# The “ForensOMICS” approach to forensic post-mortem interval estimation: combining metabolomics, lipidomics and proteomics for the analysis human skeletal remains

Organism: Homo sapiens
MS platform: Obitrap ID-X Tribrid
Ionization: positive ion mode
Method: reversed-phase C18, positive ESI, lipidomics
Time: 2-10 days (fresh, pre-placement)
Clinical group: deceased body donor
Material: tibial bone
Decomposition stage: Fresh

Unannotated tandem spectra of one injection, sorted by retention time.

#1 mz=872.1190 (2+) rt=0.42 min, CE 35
# abundant (>50%)
147.3596, 173.4554, 173.4648
# less abundant (15-50%)
147.3501, 147.3708, 147.3793, 482.1846, 514.1642, 872.1194, 932.9017, 935.6263, 1029.2167, 1121.6947, 1137.2655

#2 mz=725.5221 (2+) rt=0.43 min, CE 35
# abundant (>50%)
173.4585
# less abundant (15-50%)
133.0859
# low abundance (<15%)
178.5431, 202.8656, 327.0840, 367.2917, 615.8010, 666.0842, 671.5867, 696.0202, 788.9277, 973.1604, 1003.3964, 1095.6973

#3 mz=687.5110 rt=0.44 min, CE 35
# abundant (>50%)
89.0596
# less abundant (15-50%)
87.0441, 90.0555, 103.8653, 109.1206, 133.0863, 170.0019, 316.0080, 338.0432, 409.8387, 435.2474, 445.4174, 533.4564, 660.8608

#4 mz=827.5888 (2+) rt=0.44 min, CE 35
# abundant (>50%)
173.4637
# less abundant (15-50%)
173.4543
# low abundance (<15%)
140.2159, 153.5076, 189.4146, 209.1209, 256.8463, 346.7188, 681.7279, 827.5786

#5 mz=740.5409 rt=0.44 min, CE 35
# abundant (>50%)
89.0597, 151.1090, 151.8578, 188.0598

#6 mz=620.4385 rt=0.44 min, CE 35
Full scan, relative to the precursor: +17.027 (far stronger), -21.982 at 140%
# abundant (>50%)
620.4421
# less abundant (15-50%)
89.0597, 603.4102
# low abundance (<15%)
87.0441, 101.0273, 104.0170, 121.0650, 277.2159, 285.1510, 306.7565, 324.1645, 386.2579, 439.0121

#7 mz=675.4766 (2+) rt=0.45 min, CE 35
# abundant (>50%)
173.4554, 173.4650
# less abundant (15-50%)
133.0862, 166.7234, 306.5594, 477.0489, 563.7747, 992.1788
# low abundance (<15%)
121.2815, 123.4113, 145.1149, 151.0928, 158.7985

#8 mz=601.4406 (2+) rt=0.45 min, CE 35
# abundant (>50%)
133.0859, 173.4551, 173.4646
# less abundant (15-50%)
177.1128, 257.0792, 345.1170, 371.1787, 417.2612, 422.0121, 523.0366, 530.2770, 787.5024, 839.3887, 868.4133

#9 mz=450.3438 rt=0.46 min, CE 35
# abundant (>50%)
76.0149, 92.1162, 99.9332, 283.2637, 303.2472, 361.3264, 384.9441

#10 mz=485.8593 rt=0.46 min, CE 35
# abundant (>50%)
89.0597, 133.0861
# less abundant (15-50%)
78.0039, 104.1180, 158.1827, 284.9948

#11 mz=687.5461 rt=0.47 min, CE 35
# abundant (>50%)
89.0599, 133.0860, 687.5488
# less abundant (15-50%)
96.8834, 96.8995, 143.9127, 169.0247, 657.9338

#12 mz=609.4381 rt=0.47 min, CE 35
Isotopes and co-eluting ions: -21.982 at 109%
# abundant (>50%)
89.0598, 89.0961, 153.9026, 181.8949, 336.0993, 386.1646, 438.8970

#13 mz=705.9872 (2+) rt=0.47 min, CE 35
# abundant (>50%)
173.4627
# low abundance (<15%)
142.9777, 147.2988, 159.1058, 161.9320, 164.5931, 257.3553, 279.3362, 578.1473, 637.8427, 694.3266, 809.6771, 1094.0288, 1104.7522

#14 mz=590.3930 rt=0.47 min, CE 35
# abundant (>50%)
590.3934
# less abundant (15-50%)
141.8128, 141.9324, 310.9610, 321.0832, 452.7809

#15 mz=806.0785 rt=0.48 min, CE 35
# abundant (>50%)
89.0597, 133.0860, 170.7991, 177.1125, 250.0949, 289.2006, 402.1169, 534.5928, 596.2530, 725.4937
# less abundant (15-50%)
94.9845, 150.8918, 150.9008, 157.9254

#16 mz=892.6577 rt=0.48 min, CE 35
# abundant (>50%)
120.1421, 133.0861, 140.9673, 147.0879, 177.1123, 236.8627, 258.0842, 285.0431, 331.1955, 598.2037, 892.6621
# less abundant (15-50%)
103.0388, 110.0412, 120.9460

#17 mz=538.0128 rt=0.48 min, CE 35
# abundant (>50%)
89.0596
# less abundant (15-50%)
133.0861, 148.1014, 177.1129, 285.8926, 361.9337, 399.9195, 484.2704

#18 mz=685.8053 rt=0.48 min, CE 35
# abundant (>50%)
89.0597, 133.0863
# less abundant (15-50%)
102.9533, 104.0725, 119.8738, 212.0592, 260.0161, 274.1920, 428.9617, 508.4525

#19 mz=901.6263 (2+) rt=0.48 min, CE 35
# abundant (>50%)
173.4552, 173.4647
# less abundant (15-50%)
197.1808, 270.7460, 295.2041, 305.8492, 337.4507, 500.4687, 606.1234, 672.1323, 716.8751, 786.7457, 1450.9729, 1500.5710

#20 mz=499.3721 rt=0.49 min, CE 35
# abundant (>50%)
89.0598, 133.0858, 164.9206, 294.8783
# less abundant (15-50%)
158.9634, 279.8705

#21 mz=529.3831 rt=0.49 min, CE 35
# abundant (>50%)
89.0598, 122.8933, 133.0445, 133.0863, 164.0010, 221.8295, 295.0948, 447.3234

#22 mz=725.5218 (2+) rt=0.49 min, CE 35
# abundant (>50%)
133.0859, 173.4565, 173.4660
# less abundant (15-50%)
134.0890, 177.1123, 221.1386, 258.5552, 291.7648, 419.7214, 467.2137, 807.6805
# low abundance (<15%)
198.1965, 201.4533, 327.1532

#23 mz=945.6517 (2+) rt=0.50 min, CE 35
# abundant (>50%)
173.4558, 173.4654
# less abundant (15-50%)
154.5673, 186.1633, 256.1519, 826.0980, 1243.8486, 1465.3169
# low abundance (<15%)
194.0433, 209.0946, 279.4312

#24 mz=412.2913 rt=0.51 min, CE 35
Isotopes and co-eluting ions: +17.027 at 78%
# abundant (>50%)
87.0440
# less abundant (15-50%)
117.0912, 148.9514, 150.1633, 248.7188, 373.4015

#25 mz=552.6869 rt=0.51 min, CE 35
# abundant (>50%)
89.0597, 133.0862
# less abundant (15-50%)
87.0439, 93.8902, 104.1052, 131.0012, 147.8185, 177.1118, 188.0033, 233.9370, 319.3088

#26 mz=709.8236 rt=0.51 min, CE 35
# abundant (>50%)
89.0603, 496.2708
# less abundant (15-50%)
87.0443, 133.0867, 177.1131, 217.9269, 298.0514, 423.3521, 477.1859, 495.2686, 664.4611

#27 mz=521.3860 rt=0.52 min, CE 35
# abundant (>50%)
89.0597, 114.0653, 133.0861, 138.1817, 164.9202, 263.1775, 292.8286, 401.4345

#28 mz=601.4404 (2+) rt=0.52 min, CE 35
# abundant (>50%)
133.0859, 173.4578
# less abundant (15-50%)
173.4666, 177.1126
# low abundance (<15%)
147.8969, 240.0974, 241.9265, 267.7779, 366.3969, 420.8004, 585.4545, 775.1882, 979.2014, 1104.9979

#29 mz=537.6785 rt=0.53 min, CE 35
# abundant (>50%)
84.8743, 89.0598, 94.8743, 102.9846, 117.8793, 133.0857, 177.1122, 204.0025, 237.0685, 378.2989, 390.1763, 393.0159, 459.6569

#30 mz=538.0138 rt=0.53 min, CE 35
# abundant (>50%)
71.0936, 73.0286, 89.0596, 265.8055, 271.9423, 493.2735, 525.4670

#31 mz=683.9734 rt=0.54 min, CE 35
# abundant (>50%)
89.0596
# less abundant (15-50%)
181.8935, 346.7952, 651.3967, 657.3663

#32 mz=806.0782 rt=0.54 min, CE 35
# abundant (>50%)
89.0596, 133.0861, 193.0012, 199.8664, 202.8978, 254.8868, 368.7461, 397.9450, 455.6574, 582.8621, 602.8545, 804.3085
# less abundant (15-50%)
119.8788, 137.8735

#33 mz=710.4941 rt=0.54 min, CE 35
# abundant (>50%)
89.0602, 133.0867
# less abundant (15-50%)
124.9206, 148.0352, 177.1126, 239.8737, 457.7887

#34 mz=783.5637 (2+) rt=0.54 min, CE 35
# abundant (>50%)
173.4557, 173.4653
# less abundant (15-50%)
133.0862, 255.8405, 346.5275, 371.2465, 449.7600, 451.0455, 492.6580
# low abundance (<15%)
147.0612, 222.8726, 264.1008, 276.9324

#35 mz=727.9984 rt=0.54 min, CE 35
# abundant (>50%)
89.0603
# less abundant (15-50%)
98.9842, 113.9529, 151.9591, 200.8694, 281.0492

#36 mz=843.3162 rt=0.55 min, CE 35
# abundant (>50%)
133.0858, 177.1121
# less abundant (15-50%)
89.0597, 107.8606, 141.0986, 142.9372, 220.9032, 221.1947, 394.6609

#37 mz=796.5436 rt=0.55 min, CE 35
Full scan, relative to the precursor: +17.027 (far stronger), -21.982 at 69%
# abundant (>50%)
227.2005, 796.5453
# less abundant (15-50%)
100.9940, 108.9553, 139.9206, 231.9276, 301.0856, 302.8362, 569.2828, 571.6567
# low abundance (<15%)
90.9138

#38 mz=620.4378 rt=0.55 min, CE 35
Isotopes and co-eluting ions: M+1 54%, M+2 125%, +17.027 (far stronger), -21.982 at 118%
# abundant (>50%)
133.0858, 603.4097, 620.4426
# less abundant (15-50%)
78.0563, 89.0598, 104.8509, 166.0950, 167.0278, 233.1898, 256.0513, 266.0935, 307.9641, 358.6965, 491.2840

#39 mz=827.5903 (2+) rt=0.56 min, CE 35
# abundant (>50%)
173.4625
# low abundance (<15%)
136.1557, 145.8192, 171.7092, 173.0650, 175.9072, 282.3775, 353.6495, 560.4008, 851.6187, 1145.6487, 1188.1371, 1459.1387, 1524.9897

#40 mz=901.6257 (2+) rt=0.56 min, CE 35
# abundant (>50%)
173.4617
# less abundant (15-50%)
603.5335
# low abundance (<15%)
151.6778, 152.9726, 167.6530, 214.9431, 236.4893, 250.6804, 342.8231, 390.6303, 492.4440, 508.0526, 942.1572, 1581.2957

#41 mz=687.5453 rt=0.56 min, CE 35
# abundant (>50%)
89.0596, 133.0859
# less abundant (15-50%)
90.0544, 177.1127, 217.8562, 360.1664, 379.8374, 456.3412, 460.7377

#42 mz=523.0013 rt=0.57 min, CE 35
# abundant (>50%)
74.9556, 89.0596, 118.9717, 177.0084, 182.9304, 184.0742, 339.2815

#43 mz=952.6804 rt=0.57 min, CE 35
# abundant (>50%)
122.9519, 239.7500, 285.2885, 389.0307, 549.7369, 641.4462, 721.2671, 731.2032, 879.5485, 927.9578

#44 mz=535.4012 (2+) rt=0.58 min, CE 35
# abundant (>50%)
173.4611
# less abundant (15-50%)
133.0859, 177.1120
# low abundance (<15%)
127.0973, 129.9864, 134.0891, 156.2770, 167.0394, 176.9400, 185.9709, 187.7163, 229.4891, 499.1133, 703.6541

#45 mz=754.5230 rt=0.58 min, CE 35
# abundant (>50%)
89.0597, 122.1054, 133.0860, 146.8359, 163.1753, 455.9320, 531.7173, 540.5544, 561.7604, 579.3585, 629.2065, 696.3878, 724.7800
# less abundant (15-50%)
102.9220

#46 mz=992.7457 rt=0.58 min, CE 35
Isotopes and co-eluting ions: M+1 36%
# abundant (>50%)
139.8181, 157.1262, 262.2584, 263.1451, 281.8078, 351.9162, 541.3871, 601.6741, 702.5457
# less abundant (15-50%)
101.0853, 104.0652

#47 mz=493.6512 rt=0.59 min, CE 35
# abundant (>50%)
70.9958, 73.0284, 89.0597, 133.0859, 187.8309, 237.2169, 334.3037, 349.0553
# less abundant (15-50%)
222.8208

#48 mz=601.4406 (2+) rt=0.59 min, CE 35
# abundant (>50%)
173.4587
# less abundant (15-50%)
133.0860
# low abundance (<15%)
117.0910, 177.1117, 221.1386, 227.6586, 228.8468, 295.2019, 302.2771, 307.5364, 313.5573, 417.2603, 585.4502, 1202.4482

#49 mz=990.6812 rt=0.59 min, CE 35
# abundant (>50%)
120.8368, 131.8311, 133.0858, 218.7597, 237.2312, 244.7879, 362.4200, 473.4557, 639.6607, 648.2429, 779.6545
# less abundant (15-50%)
103.9974, 122.1204

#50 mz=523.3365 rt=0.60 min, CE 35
# abundant (>50%)
89.0597, 133.0861, 135.9490, 150.1177, 159.9791, 298.9077, 356.1584, 397.3172, 456.4981

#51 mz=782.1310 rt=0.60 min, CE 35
# abundant (>50%)
176.8235, 205.0435, 213.8941, 301.0753, 336.6898, 775.4171
# less abundant (15-50%)
104.0532

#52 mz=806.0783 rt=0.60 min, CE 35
# abundant (>50%)
89.0597, 133.0860
# less abundant (15-50%)
87.0440, 97.9326, 161.9689, 177.1121, 179.9071, 201.8433, 220.1837, 258.0592, 274.0754, 279.2431, 397.9648, 454.0025

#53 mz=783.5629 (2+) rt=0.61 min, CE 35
# abundant (>50%)
173.4567, 173.4661
# less abundant (15-50%)
133.0859, 181.5283, 232.3213, 386.0087, 489.1031, 772.3901, 1522.0590
# low abundance (<15%)
171.0632, 232.1416, 302.5208

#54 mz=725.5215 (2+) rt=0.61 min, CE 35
# abundant (>50%)
173.4624
# less abundant (15-50%)
133.0859, 177.1121
# low abundance (<15%)
134.0891, 178.1156, 193.9345, 221.1387, 348.9159, 401.2661, 517.8182, 594.3732, 711.4559, 804.4091, 1020.7700

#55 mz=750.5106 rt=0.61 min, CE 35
# abundant (>50%)
113.9005, 293.0517, 360.3227, 507.2301, 612.3736
# less abundant (15-50%)
108.0442

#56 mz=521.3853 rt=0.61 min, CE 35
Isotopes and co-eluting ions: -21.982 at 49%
# abundant (>50%)
89.0597
# less abundant (15-50%)
76.0345, 76.0953, 82.1067, 146.8993, 148.0991, 174.8367, 187.1415, 424.9673

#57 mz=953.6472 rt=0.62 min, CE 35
# abundant (>50%)
103.0320, 115.9958, 120.9172, 133.8810, 156.0585, 231.7818, 315.1245, 349.2333, 360.2933, 374.7679, 434.0574, 576.3125, 712.2086
# less abundant (15-50%)
97.9916

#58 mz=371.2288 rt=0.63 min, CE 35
# abundant (>50%)
75.0317, 89.0598, 90.9767, 92.0786, 101.0596, 111.0442, 129.0547, 138.0774, 147.0654, 236.0488, 327.3438, 369.1095
# less abundant (15-50%)
133.0862, 208.2546

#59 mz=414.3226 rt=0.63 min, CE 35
# abundant (>50%)
164.9205, 165.0840, 271.1551, 327.9231
# less abundant (15-50%)
82.0346, 138.9070, 161.7956, 182.1018, 323.6743, 349.8801, 358.3391

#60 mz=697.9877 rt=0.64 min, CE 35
# abundant (>50%)
87.0442, 135.0444, 155.8880, 164.9212, 184.8544, 338.0732, 407.8387, 409.8458, 415.9809, 417.4583, 487.1500
